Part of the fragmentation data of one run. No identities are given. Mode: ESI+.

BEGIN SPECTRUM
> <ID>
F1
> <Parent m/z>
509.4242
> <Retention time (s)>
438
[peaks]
> 71.0867 11%
> 85.1038 21%
> 89.0621 72%
> 111.1200 11%
> 117.0950 10%
> 133.0900 100%
> 177.1206 30%
> 283.1835 12%
> 333.2016 19%
> 507.3470 62%
END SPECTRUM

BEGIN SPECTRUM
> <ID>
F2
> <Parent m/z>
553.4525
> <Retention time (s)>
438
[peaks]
> 85.1032 13%
> 87.0460 6%
> 89.0623 60%
> 117.0959 7%
> 133.0910 100%
> 134.0970 8%
> 177.1181 44%
> 221.1474 7%
> 371.2414 8%
> 551.3737 38%
END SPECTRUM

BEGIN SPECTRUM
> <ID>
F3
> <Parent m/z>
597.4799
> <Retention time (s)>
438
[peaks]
> 85.1039 15%
> 89.0623 53%
> 133.0900 100%
> 149.0652 12%
> 177.1194 45%
> 183.2173 10%
> 233.0864 15%
> 381.1066 15%
> 479.1879 12%
> 595.4054 23%
END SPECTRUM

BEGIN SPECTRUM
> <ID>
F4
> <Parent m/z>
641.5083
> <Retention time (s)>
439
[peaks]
> 85.1032 12%
> 89.0624 47%
> 111.1199 7%
> 117.0946 14%
> 133.0906 100%
> 134.0955 9%
> 177.1203 54%
> 183.2196 11%
> 221.1485 9%
> 639.4258 12%
END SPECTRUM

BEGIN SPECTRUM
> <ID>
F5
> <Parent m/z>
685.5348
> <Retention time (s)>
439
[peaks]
> 85.1026 14%
> 89.0630 61%
> 117.0963 13%
> 133.0907 100%
> 134.0945 13%
> 161.1234 9%
> 177.1189 48%
> 183.2163 12%
> 450.3026 9%
> 683.4500 17%
END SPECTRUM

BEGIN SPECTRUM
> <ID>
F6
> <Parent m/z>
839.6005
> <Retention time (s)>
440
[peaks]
> 133.0906 1%
> 836.6526 1%
> 837.5834 1%
> 839.6007 100%
END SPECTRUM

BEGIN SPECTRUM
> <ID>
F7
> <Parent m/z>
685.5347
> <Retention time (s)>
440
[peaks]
> 89.0635 32%
> 133.0905 100%
> 134.0936 10%
> 177.1177 50%
> 183.2169 16%
> 221.1443 10%
> 355.2920 12%
> 682.4677 11%
> 683.4473 14%
> 685.5322 8%
END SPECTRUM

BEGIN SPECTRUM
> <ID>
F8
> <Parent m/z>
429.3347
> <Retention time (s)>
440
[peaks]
> 89.0617 1%
> 102.0703 1%
> 133.0911 2%
> 233.0798 1%
> 251.0909 2%
> 277.1069 2%
> 365.1579 1%
> 406.2731 2%
> 406.7744 1%
> 429.3356 100%
END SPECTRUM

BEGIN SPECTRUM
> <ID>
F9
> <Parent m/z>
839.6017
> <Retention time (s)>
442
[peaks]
> 133.0903 1%
> 837.5854 1%
> 839.6008 100%
END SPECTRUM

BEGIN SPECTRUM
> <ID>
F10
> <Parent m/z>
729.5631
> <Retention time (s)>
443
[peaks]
> 89.0626 43%
> 117.0939 10%
> 127.1529 7%
> 133.0905 100%
> 134.0923 9%
> 177.1190 49%
> 183.2180 21%
> 221.1457 9%
> 315.3043 7%
> 729.5536 7%
END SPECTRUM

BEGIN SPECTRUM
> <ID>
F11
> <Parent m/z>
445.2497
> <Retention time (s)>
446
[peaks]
> 179.0751 4%
> 259.0450 3%
> 315.1094 4%
> 333.1197 3%
> 389.1850 6%
> 443.3515 100%
> 445.2498 14%
END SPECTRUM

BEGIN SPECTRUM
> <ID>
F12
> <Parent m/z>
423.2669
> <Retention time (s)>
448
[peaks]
> 134.9889 11%
> 153.0003 53%
> 162.9852 38%
> 180.9965 100%
> 182.0002 5%
> 199.0079 17%
> 237.0614 4%
END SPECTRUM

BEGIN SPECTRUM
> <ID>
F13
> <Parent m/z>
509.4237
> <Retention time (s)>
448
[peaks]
> 85.1037 13%
> 89.0624 71%
> 133.0903 100%
> 177.1187 37%
> 183.2183 10%
> 296.2047 48%
> 296.7061 15%
> 327.2140 15%
> 441.1736 13%
> 507.3314 21%
END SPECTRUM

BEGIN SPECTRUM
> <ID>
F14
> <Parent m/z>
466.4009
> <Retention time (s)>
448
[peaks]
> 85.1034 24%
> 89.0624 86%
> 133.0904 100%
> 134.0946 16%
> 152.9996 15%
> 177.1175 44%
> 180.9969 58%
> 199.0072 16%
> 252.1785 27%
> 283.1870 11%
END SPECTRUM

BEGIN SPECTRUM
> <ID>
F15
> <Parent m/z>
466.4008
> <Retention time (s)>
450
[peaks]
> 85.1045 16%
> 89.0621 91%
> 133.0901 100%
> 161.0687 13%
> 162.9862 13%
> 177.1185 38%
> 180.9962 46%
> 199.0067 14%
> 252.1771 17%
> 283.1857 20%
END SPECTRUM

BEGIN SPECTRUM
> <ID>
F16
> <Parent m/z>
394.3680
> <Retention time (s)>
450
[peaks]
> 85.1037 39%
> 89.0608 74%
> 133.0912 97%
> 148.0402 18%
> 151.1012 47%
> 161.0517 20%
> 177.1213 29%
> 195.1298 100%
> 196.1309 18%
> 207.0232 30%
END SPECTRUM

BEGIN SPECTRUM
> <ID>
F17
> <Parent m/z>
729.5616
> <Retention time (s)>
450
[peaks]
> 89.0617 56%
> 117.0938 15%
> 133.0901 100%
> 177.1183 54%
> 183.2173 22%
> 221.1463 19%
> 445.2502 35%
> 663.4833 11%
> 697.4254 10%
> 726.5006 15%
END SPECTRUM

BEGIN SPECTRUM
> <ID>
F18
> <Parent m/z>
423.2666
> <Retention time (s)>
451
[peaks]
> 89.0620 4%
> 133.0914 3%
> 134.9886 10%
> 153.0001 51%
> 162.9846 38%
> 180.9964 100%
> 181.9998 5%
> 199.0075 15%
> 237.0614 5%
END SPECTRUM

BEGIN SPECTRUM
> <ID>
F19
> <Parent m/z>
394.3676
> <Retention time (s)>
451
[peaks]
> 85.1026 27%
> 89.0612 84%
> 105.0366 19%
> 133.0909 84%
> 151.1030 27%
> 157.1094 22%
> 159.1267 29%
> 177.1174 19%
> 183.0681 22%
> 195.1301 100%
END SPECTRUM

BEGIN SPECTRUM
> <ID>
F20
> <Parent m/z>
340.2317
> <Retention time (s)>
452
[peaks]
> 105.0362 27%
> 161.0714 10%
> 163.0803 24%
> 207.0629 15%
> 233.0764 9%
> 251.0918 27%
> 277.1060 19%
> 298.2841 11%
> 318.2171 11%
> 340.2311 100%
END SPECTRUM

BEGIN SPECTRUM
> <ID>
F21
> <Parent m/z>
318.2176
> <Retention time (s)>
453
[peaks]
> 149.0638 17%
> 150.0689 28%
> 161.0705 20%
> 163.0329 19%
> 189.0491 17%
> 207.0622 32%
> 233.0776 29%
> 251.0903 40%
> 277.1064 29%
> 318.2168 100%
END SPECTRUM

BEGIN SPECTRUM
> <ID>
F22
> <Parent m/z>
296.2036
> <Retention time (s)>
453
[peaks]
> 161.0705 37%
> 163.0322 18%
> 181.0457 12%
> 183.0833 18%
> 205.0994 24%
> 207.0618 41%
> 233.0755 21%
> 251.0900 40%
> 277.1066 25%
> 296.2013 100%
END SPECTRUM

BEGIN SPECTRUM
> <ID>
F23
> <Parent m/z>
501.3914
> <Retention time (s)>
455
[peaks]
> 309.1797 1%
> 415.1983 1%
> 415.2914 1%
> 433.2113 1%
> 443.3496 3%
> 444.3516 1%
> 451.2148 1%
> 459.3195 1%
> 499.3806 3%
> 501.3929 100%
END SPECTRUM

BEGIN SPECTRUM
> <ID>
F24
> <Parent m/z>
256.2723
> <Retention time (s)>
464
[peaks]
> 88.0796 5%
> 102.0934 11%
> 116.1081 2%
> 130.1250 2%
> 256.2717 100%
END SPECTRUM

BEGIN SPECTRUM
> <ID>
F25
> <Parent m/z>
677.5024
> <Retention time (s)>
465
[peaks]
> 133.0897 1%
> 337.1158 16%
> 338.1198 2%
> 365.1484 30%
> 366.1517 4%
> 631.4004 1%
> 675.4706 1%
> 677.5021 100%
END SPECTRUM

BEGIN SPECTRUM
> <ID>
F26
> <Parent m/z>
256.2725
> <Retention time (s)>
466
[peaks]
> 88.0787 11%
> 102.0920 6%
> 116.1101 4%
> 256.2717 100%
END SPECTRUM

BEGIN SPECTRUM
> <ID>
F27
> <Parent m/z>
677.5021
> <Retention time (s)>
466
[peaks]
> 337.1161 15%
> 338.1193 3%
> 355.2943 1%
> 365.1480 31%
> 366.1512 6%
> 367.1610 1%
> 631.4097 1%
> 675.4243 1%
> 675.4647 1%
> 677.5028 100%
END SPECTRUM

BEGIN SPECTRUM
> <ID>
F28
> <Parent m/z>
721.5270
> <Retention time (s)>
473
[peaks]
> 144.0703 2%
> 337.1227 2%
> 718.5147 3%
> 719.4501 3%
> 719.5139 3%
> 721.5285 100%
END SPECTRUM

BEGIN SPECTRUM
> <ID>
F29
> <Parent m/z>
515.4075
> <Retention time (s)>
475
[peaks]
> 141.0656 3%
> 457.3582 4%
> 513.3749 13%
> 515.4061 100%
END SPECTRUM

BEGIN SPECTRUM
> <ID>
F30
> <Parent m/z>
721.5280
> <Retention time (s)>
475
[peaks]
> 337.1211 7%
> 407.0663 3%
> 719.4498 11%
> 721.5282 100%
END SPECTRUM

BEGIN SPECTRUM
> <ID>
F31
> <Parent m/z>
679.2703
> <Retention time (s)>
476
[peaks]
> 337.1159 51%
> 338.1180 10%
> 365.1465 100%
> 366.1510 26%
> 367.1468 3%
> 677.5007 52%
END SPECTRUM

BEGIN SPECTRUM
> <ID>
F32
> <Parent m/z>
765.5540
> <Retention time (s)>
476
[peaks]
> 227.1345 1%
> 337.1151 6%
> 449.3172 30%
> 450.3190 8%
> 451.2817 10%
> 452.2825 3%
> 763.5065 1%
> 765.5558 100%
END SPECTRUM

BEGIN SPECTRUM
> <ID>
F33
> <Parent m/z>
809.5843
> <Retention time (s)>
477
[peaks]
> 184.0806 4%
> 337.1129 7%
> 365.1493 5%
> 493.3359 3%
> 494.3504 3%
> 495.2691 9%
> 806.5541 4%
> 807.5146 4%
> 809.5807 100%
END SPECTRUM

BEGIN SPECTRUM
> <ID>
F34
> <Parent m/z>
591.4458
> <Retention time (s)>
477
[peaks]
> 411.3752 100%
> 412.3781 29%
> 413.3823 5%
> 429.3859 4%
> 589.4456 55%
> 591.4482 4%
END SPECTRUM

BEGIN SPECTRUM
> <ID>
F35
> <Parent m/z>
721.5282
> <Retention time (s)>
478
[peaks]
> 133.0889 1%
> 337.1155 2%
> 719.4539 3%
> 721.5292 100%
END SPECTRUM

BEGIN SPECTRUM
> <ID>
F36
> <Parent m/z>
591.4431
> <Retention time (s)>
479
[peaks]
> 317.1828 2%
> 411.2957 2%
> 411.3744 90%
> 412.3779 26%
> 413.3798 4%
> 429.3856 4%
> 430.3970 2%
> 589.4456 100%
> 591.4421 5%
END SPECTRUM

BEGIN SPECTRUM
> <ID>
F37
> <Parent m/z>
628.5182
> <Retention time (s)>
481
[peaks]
> 89.0616 100%
> 133.0879 96%
> 177.1201 41%
> 241.2583 28%
> 415.2562 24%
> 611.4926 34%
> 625.3967 27%
> 626.4366 35%
END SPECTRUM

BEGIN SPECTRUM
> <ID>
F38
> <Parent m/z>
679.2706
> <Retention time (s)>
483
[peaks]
> 337.1155 54%
> 338.1176 12%
> 365.1469 100%
> 366.1496 21%
> 367.1528 4%
> 677.4992 46%
END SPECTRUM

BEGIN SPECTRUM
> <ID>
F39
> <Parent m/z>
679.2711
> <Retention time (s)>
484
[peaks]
> 337.1153 47%
> 338.1173 10%
> 365.1469 100%
> 366.1509 23%
> 367.1534 4%
> 677.4992 31%
END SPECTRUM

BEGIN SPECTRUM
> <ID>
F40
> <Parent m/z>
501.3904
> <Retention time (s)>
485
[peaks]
> 363.1885 1%
> 415.1915 1%
> 433.2083 1%
> 499.3704 2%
> 501.3915 100%
END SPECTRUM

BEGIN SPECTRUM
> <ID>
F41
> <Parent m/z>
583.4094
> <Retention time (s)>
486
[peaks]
> 267.1656 5%
> 389.2596 2%
> 580.8870 2%
> 581.3594 3%
> 581.3999 3%
> 583.4092 100%
END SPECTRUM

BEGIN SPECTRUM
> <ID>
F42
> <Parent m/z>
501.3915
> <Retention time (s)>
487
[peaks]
> 433.2083 1%
> 442.2281 1%
> 498.2971 1%
> 499.3813 2%
> 501.3902 100%
END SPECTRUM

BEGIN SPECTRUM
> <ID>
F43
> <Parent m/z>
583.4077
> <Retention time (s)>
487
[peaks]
> 133.0872 3%
> 447.3031 2%
> 580.3902 3%
> 583.4071 100%
END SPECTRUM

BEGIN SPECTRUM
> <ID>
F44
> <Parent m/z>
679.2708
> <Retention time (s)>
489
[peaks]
> 337.1139 46%
> 338.1165 10%
> 365.1473 100%
> 366.1501 29%
> 367.1543 4%
> 677.4974 9%
END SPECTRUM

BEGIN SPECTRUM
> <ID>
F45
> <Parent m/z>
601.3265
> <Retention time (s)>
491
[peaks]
> 179.0731 9%
> 259.0415 12%
> 315.1053 31%
> 316.1082 4%
> 471.1885 9%
> 499.2560 10%
> 527.2521 15%
> 528.2549 5%
> 545.2640 15%
> 601.3276 100%
END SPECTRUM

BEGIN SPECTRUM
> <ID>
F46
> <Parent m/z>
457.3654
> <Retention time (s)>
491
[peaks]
> 109.1052 3%
> 199.0298 9%
> 217.0385 3%
> 421.3665 9%
> 422.3652 2%
> 437.3610 4%
> 439.3702 4%
> 455.3275 4%
> 455.3650 14%
> 457.3644 100%
END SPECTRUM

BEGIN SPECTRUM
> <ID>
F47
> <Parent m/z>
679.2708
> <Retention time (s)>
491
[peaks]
> 337.1138 41%
> 338.1176 8%
> 365.1470 100%
> 366.1519 22%
> 367.1523 6%
> 677.4676 3%
> 677.5005 4%
END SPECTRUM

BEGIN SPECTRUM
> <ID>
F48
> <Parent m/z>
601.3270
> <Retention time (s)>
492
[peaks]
> 179.0732 13%
> 259.0418 16%
> 315.1059 37%
> 316.1090 5%
> 471.1895 11%
> 499.2568 12%
> 527.2541 15%
> 528.2569 5%
> 545.2642 17%
> 601.3276 100%
END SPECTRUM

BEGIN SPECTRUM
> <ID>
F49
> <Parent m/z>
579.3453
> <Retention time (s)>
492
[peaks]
> 180.9948 46%
> 199.0051 9%
> 219.0122 8%
> 235.0070 35%
> 237.0595 9%
> 244.9920 19%
> 263.0026 100%
> 264.0060 8%
> 319.0666 12%
> 449.2057 8%
END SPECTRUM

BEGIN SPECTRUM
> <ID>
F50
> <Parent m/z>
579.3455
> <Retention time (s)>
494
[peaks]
> 152.9985 9%
> 180.9948 48%
> 199.0059 9%
> 216.9967 9%
> 235.0069 40%
> 237.0596 10%
> 244.9918 21%
> 263.0024 100%
> 264.0069 9%
> 319.0677 15%
END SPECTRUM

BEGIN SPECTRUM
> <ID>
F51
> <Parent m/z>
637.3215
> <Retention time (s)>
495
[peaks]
> 147.1207 7%
> 337.0330 27%
> 393.0969 36%
> 394.1002 6%
> 525.1942 32%
> 526.1966 9%
> 581.2579 100%
> 582.2609 33%
> 583.2637 7%
> 637.3212 41%
END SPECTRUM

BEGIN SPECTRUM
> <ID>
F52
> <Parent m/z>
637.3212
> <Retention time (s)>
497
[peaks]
> 147.1201 8%
> 337.0338 28%
> 393.0971 37%
> 394.0988 7%
> 469.1308 7%
> 525.1939 28%
> 526.1956 9%
> 581.2575 100%
> 582.2601 31%
> 637.3207 36%
END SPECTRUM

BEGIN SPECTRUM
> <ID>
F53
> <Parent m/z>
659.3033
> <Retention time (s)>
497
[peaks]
> 656.4510 3%
> 657.4731 14%
> 659.3032 100%
END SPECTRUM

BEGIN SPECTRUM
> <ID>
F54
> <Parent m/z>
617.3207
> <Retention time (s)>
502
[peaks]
> 259.0418 16%
> 269.1449 13%
> 315.1078 27%
> 393.9819 18%
> 476.0080 15%
> 477.9970 37%
> 540.0187 71%
> 558.0307 31%
> 615.4380 17%
> 617.3219 100%
END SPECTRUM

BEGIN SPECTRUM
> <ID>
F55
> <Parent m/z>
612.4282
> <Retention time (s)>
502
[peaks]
> 117.0948 2%
> 269.1425 3%
> 315.0997 2%
> 317.1804 3%
> 365.1476 2%
> 447.3141 2%
> 561.2545 2%
> 609.3594 4%
> 609.4152 6%
> 612.4270 100%
END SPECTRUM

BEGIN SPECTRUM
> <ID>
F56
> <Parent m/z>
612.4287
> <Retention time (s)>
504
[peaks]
> 175.1361 2%
> 315.1044 4%
> 317.1781 5%
> 459.2863 3%
> 505.2929 3%
> 609.4265 3%
> 610.3538 3%
> 612.4280 100%
END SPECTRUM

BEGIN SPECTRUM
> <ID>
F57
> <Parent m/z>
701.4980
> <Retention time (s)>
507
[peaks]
> 337.1065 3%
> 365.1411 6%
> 699.4728 4%
> 701.4968 100%
END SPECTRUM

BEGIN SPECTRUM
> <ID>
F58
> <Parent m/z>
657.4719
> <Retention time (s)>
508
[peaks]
> 337.1121 2%
> 338.1157 2%
> 339.1139 2%
> 415.2482 1%
> 655.4172 1%
> 655.4586 2%
> 657.4694 100%
END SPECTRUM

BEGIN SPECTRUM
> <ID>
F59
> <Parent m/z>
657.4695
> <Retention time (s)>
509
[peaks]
> 310.2962 4%
> 337.1105 3%
> 338.1211 3%
> 655.4625 4%
> 657.4675 100%
END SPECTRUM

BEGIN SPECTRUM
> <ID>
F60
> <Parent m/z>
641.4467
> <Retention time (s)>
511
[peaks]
> 117.0941 4%
> 305.1639 3%
> 325.1984 6%
> 337.1109 7%
> 639.4405 6%
> 641.4478 100%
END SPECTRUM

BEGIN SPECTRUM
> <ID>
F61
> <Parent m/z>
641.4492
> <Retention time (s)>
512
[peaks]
> 175.1341 2%
> 325.2033 4%
> 337.1075 4%
> 638.4581 2%
> 638.9238 2%
> 639.3974 2%
> 641.4484 100%
END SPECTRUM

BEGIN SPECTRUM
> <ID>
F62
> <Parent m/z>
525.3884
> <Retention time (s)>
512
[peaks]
> 313.2871 5%
> 522.6179 11%
> 523.3740 39%
> 525.3883 100%
END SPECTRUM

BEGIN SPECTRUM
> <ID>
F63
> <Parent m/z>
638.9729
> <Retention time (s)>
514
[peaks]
> 157.1063 42%
> 175.1393 52%
> 309.2891 69%
> 310.2856 43%
> 325.2065 100%
> 337.1154 89%
> 505.3434 45%
> 636.4529 61%
> 637.3668 56%
> 637.4271 77%
END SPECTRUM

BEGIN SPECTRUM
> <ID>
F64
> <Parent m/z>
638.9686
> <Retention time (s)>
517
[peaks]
> 325.2048 100%
> 331.2220 72%
> 337.1129 75%
> 447.3042 77%
> 505.3615 58%
> 563.3881 66%
> 635.4708 61%
> 637.3731 92%
> 637.4416 99%
END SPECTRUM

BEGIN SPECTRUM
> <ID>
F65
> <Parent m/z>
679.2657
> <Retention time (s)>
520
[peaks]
> 337.1129 44%
> 338.1144 8%
> 365.1434 100%
> 366.1472 18%
> 367.1503 3%
> 676.5222 3%
> 677.4530 3%
END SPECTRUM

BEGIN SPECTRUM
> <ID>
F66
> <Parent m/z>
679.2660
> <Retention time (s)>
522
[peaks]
> 337.1123 48%
> 338.1141 11%
> 365.1434 100%
> 366.1469 25%
> 367.1480 3%
> 677.4597 5%
END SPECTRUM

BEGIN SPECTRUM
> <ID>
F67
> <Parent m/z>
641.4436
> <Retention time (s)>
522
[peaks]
> 305.1643 7%
> 317.1760 5%
> 325.2060 10%
> 337.1148 9%
> 639.4055 7%
> 639.9152 4%
> 641.4468 100%
END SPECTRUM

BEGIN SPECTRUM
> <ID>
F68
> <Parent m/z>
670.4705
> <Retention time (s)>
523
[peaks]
> 117.0930 3%
> 325.2121 3%
> 365.1446 6%
> 667.4188 7%
> 667.4593 6%
> 667.5220 6%
> 668.5192 4%
> 668.9140 3%
> 670.4679 100%
END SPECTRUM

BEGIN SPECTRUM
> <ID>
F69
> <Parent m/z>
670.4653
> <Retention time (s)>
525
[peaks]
> 117.0934 1%
> 505.3467 1%
> 667.4135 4%
> 667.5358 2%
> 668.5439 1%
> 670.4684 100%
END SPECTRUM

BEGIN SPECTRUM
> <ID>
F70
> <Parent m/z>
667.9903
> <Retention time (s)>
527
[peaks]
> 117.0939 65%
> 157.1082 76%
> 389.2607 69%
> 447.3008 50%
> 563.3898 49%
> 621.4350 49%
> 664.4763 61%
> 665.4501 56%
> 665.5076 100%
END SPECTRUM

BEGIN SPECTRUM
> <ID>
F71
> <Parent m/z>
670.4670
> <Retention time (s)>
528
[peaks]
> 117.0933 2%
> 331.2198 1%
> 407.2109 3%
> 447.3022 2%
> 505.3390 2%
> 621.4243 2%
> 667.4160 2%
> 667.5229 1%
> 668.5226 1%
> 670.4685 100%
END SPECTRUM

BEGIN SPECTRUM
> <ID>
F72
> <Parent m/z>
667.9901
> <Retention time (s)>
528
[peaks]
> 117.0888 56%
> 175.1409 61%
> 233.1796 67%
> 365.1453 61%
> 447.3026 100%
> 564.3878 51%
> 664.4786 76%
> 665.4545 60%
> 665.5120 90%
> 666.4578 56%
END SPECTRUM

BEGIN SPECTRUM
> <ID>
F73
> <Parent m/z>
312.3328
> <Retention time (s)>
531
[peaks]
> 88.0771 13%
> 105.0347 15%
> 149.0617 34%
> 312.3335 100%
END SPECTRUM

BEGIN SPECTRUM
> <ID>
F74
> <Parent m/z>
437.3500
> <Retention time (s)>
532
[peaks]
> 123.1174 1%
> 173.1363 1%
> 199.1513 1%
> 213.1314 1%
> 231.1432 1%
> 235.1746 1%
> 287.2461 1%
> 419.3410 3%
> 437.3504 100%
END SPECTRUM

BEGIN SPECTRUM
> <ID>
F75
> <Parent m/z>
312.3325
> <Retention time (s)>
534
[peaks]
> 88.0754 7%
> 105.0355 15%
> 118.9689 5%
> 135.0834 10%
> 139.9904 9%
> 149.0622 93%
> 312.3318 100%
END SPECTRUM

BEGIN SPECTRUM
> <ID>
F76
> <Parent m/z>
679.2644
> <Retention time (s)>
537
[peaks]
> 108.0864 2%
> 117.0922 3%
> 157.1253 2%
> 337.1116 43%
> 338.1125 7%
> 365.1432 100%
> 366.1461 22%
> 367.1525 2%
END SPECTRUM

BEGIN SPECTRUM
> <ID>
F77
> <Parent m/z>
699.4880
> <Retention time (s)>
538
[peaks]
> 117.0932 1%
> 175.1338 1%
> 186.1261 1%
> 337.1126 1%
> 447.3020 2%
> 505.3525 1%
> 563.3937 1%
> 696.9573 1%
> 697.4805 1%
> 699.4888 100%
END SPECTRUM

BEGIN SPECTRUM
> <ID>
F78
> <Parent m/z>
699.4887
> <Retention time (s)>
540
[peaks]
> 117.0927 1%
> 175.1364 2%
> 389.2599 1%
> 447.3044 1%
> 448.3071 1%
> 505.3405 2%
> 621.4284 1%
> 679.4751 1%
> 697.4916 1%
> 699.4881 100%
END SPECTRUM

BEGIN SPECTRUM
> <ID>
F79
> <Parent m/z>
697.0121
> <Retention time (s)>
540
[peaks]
> 117.0932 96%
> 175.1346 61%
> 331.2175 46%
> 389.2562 100%
> 447.3045 90%
> 505.3316 64%
> 563.3899 49%
> 621.4322 44%
> 693.4653 69%
> 694.4666 91%
END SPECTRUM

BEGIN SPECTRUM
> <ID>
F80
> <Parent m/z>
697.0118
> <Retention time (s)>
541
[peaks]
> 117.0928 36%
> 384.3279 100%
> 401.3607 88%
> 447.3051 45%
> 505.3629 28%
> 621.4280 27%
> 665.6083 51%
> 693.4572 31%
> 694.4602 36%
> 695.4729 32%
END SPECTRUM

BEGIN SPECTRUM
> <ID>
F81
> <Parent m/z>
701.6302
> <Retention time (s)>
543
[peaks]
> 384.3334 82%
> 385.3372 29%
> 401.3602 43%
> 402.3610 14%
> 665.6090 35%
> 666.6124 14%
> 698.4775 27%
> 698.9785 23%
> 699.4874 100%
> 699.9875 74%
END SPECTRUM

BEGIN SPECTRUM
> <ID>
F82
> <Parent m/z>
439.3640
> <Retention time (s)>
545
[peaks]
> 121.1013 4%
> 133.1022 4%
> 149.0971 4%
> 173.1361 4%
> 175.1534 3%
> 233.1521 4%
> 287.2460 3%
> 301.2244 3%
> 437.3425 5%
> 439.3643 100%
END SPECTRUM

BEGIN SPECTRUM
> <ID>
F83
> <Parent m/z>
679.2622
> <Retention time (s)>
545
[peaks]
> 337.1107 47%
> 338.1126 12%
> 365.1418 100%
> 366.1456 20%
> 381.3917 21%
> 382.3941 5%
> 645.6404 24%
> 646.6407 7%
> 663.6545 4%
> 677.4550 6%
END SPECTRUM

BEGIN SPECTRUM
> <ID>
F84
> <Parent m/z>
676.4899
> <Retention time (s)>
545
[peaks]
> 87.0465 2%
> 115.0776 4%
> 117.0899 4%
> 337.1106 42%
> 338.1158 8%
> 364.3627 2%
> 365.1422 100%
> 366.1441 13%
> 381.3898 8%
> 645.6366 10%
END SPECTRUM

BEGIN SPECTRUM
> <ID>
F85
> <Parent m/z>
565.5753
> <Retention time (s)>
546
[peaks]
> 281.3016 19%
> 282.2857 100%
> 283.2870 23%
> 299.3107 20%
> 309.3303 13%
> 310.3165 88%
> 311.3175 30%
> 327.3430 30%
> 328.3493 10%
> 565.5811 13%
END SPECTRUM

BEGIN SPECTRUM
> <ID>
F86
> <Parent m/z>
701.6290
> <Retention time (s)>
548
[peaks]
> 384.3325 100%
> 385.3360 28%
> 401.3592 47%
> 402.3592 13%
> 665.6091 33%
> 666.6114 13%
> 698.4762 42%
> 698.9788 37%
> 699.4841 60%
> 699.9890 36%
END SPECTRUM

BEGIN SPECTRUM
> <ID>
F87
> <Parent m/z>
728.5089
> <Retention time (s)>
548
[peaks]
> 117.0912 3%
> 337.1123 2%
> 389.2581 3%
> 563.3904 2%
> 724.9846 2%
> 725.5039 9%
> 725.8423 14%
> 726.1763 9%
> 726.5048 6%
> 728.5074 100%
END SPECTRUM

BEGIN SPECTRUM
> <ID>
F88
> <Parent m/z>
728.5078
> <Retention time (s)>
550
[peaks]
> 331.2130 2%
> 389.2618 2%
> 447.3018 2%
> 505.3475 1%
> 563.3836 1%
> 725.5055 7%
> 725.8481 6%
> 726.1812 5%
> 726.5132 2%
> 728.5079 100%
END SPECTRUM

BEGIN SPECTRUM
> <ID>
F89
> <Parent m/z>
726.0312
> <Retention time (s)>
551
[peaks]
> 117.0925 74%
> 157.1089 32%
> 175.1379 44%
> 389.2650 56%
> 447.2997 40%
> 505.3425 68%
> 563.3831 58%
> 621.4288 67%
> 723.4021 100%
> 724.4727 80%
END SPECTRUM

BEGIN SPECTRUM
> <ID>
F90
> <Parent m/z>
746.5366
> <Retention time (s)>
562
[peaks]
> 117.0930 65%
> 175.1355 43%
> 331.2137 36%
> 389.2584 78%
> 447.3017 100%
> 505.3412 73%
> 563.3870 51%
> 621.4252 57%
> 679.4683 39%
> 737.5126 31%
END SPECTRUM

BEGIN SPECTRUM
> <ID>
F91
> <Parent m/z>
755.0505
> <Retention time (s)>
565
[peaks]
> 157.1242 43%
> 175.1364 51%
> 233.1749 51%
> 389.2585 70%
> 447.2946 79%
> 505.3422 100%
> 563.3851 73%
> 621.4280 58%
> 679.4736 77%
> 737.5195 44%
END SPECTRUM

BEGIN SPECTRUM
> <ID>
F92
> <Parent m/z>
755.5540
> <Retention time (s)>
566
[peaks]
> 99.0799 53%
> 175.1448 53%
> 186.1298 80%
> 233.1779 65%
> 389.2549 85%
> 447.2991 82%
> 505.3445 76%
> 563.3824 100%
> 621.4305 62%
> 737.5213 56%
END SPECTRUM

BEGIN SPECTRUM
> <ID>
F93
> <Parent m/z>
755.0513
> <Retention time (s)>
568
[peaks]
> 115.0806 71%
> 117.0929 94%
> 157.1087 74%
> 186.1275 98%
> 233.1776 62%
> 389.2557 99%
> 505.3450 59%
> 563.3801 100%
> 621.4276 71%
> 737.5102 54%
END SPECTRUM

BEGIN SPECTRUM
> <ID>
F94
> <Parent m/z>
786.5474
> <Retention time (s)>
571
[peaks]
> 117.0924 4%
> 157.1248 2%
> 186.1283 2%
> 447.2863 2%
> 505.3407 2%
> 563.3839 3%
> 621.4202 3%
> 679.4599 2%
> 737.5151 3%
> 786.5499 100%
END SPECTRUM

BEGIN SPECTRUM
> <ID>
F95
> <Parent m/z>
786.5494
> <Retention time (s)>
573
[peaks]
> 108.0862 1%
> 117.0924 2%
> 157.1254 1%
> 175.1357 3%
> 389.2553 2%
> 447.2971 2%
> 505.3434 2%
> 563.3841 2%
> 679.4721 1%
> 786.5479 100%
END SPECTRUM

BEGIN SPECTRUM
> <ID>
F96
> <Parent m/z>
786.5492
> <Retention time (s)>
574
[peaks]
> 117.0912 1%
> 157.1089 1%
> 175.1335 2%
> 337.1121 1%
> 447.2983 2%
> 505.3406 1%
> 563.3917 2%
> 621.4183 2%
> 679.4650 1%
> 786.5481 100%
END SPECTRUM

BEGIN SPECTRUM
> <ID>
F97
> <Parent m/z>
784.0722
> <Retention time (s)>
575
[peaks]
> 117.0912 68%
> 137.1081 30%
> 175.1342 35%
> 186.1245 56%
> 389.2552 56%
> 447.3019 100%
> 505.3376 35%
> 563.3753 34%
> 621.4244 30%
> 679.4630 44%
END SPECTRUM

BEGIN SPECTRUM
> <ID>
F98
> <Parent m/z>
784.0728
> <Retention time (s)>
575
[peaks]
> 117.0921 76%
> 175.1351 73%
> 186.1260 48%
> 447.2951 100%
> 505.3383 80%
> 506.3443 45%
> 563.3776 83%
> 564.3864 48%
> 621.4289 52%
> 679.4730 56%
END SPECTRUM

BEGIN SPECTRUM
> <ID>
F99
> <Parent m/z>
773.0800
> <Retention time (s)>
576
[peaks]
> 117.0928 67%
> 157.1218 34%
> 175.1354 50%
> 389.2561 100%
> 447.2993 90%
> 505.3422 97%
> 563.3819 76%
> 621.4275 82%
> 679.4680 73%
> 737.5125 44%
END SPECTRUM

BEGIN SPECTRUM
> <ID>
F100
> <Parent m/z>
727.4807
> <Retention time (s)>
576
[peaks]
> 117.0897 7%
> 157.1031 4%
> 175.1310 7%
> 704.4642 6%
> 705.4871 5%
> 725.5017 27%
> 725.8419 20%
> 727.4807 100%
END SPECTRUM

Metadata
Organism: Homo sapiens
Acquired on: maXis
Preparation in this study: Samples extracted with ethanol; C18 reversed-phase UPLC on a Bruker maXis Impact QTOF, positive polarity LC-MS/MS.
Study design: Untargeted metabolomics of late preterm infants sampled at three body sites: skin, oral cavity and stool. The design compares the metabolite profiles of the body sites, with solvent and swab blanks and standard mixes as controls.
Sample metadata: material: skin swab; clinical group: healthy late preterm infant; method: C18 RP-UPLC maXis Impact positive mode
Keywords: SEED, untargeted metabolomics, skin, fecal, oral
